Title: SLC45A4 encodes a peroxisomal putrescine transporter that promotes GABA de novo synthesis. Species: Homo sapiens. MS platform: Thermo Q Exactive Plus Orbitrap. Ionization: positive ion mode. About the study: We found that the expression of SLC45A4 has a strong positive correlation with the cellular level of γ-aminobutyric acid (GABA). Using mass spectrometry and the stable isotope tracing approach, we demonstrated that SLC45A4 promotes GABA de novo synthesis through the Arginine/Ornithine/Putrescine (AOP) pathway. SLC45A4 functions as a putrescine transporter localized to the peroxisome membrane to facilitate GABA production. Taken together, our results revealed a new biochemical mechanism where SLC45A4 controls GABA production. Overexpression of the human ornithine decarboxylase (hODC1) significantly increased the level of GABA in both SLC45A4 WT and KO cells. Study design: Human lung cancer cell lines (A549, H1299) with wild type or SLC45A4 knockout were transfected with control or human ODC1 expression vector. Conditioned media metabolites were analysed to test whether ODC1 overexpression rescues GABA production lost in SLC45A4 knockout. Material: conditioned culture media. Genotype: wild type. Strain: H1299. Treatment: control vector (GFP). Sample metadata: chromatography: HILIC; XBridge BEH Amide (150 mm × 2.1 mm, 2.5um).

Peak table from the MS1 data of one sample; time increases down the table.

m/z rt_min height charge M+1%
368.255 21.58 4.7e4 - -
297.202 21.60 5.4e4 - -
153.090 21.60 2.4e5 - -
255.120 21.60 2.0e5 - -
180.109 21.60 1.8e5 - -
155.087 21.60 8.0e4 - -
421.281 21.60 4.9e4 - -
236.126 21.63 1.4e5 - -
253.176 21.66 1.7e5 - -
227.187 21.66 1.3e5 - -
721.507 21.71 6.2e4 - -
554.906 21.74 1.3e5 - -
571.933 21.74 6.2e4 - -
537.879 21.74 4.8e4 - -
591.938 21.82 5.6e4 - -
574.912 21.82 4.8e4 - -
597.913 21.89 4.9e4 - -
574.912 21.89 4.8e4 - -
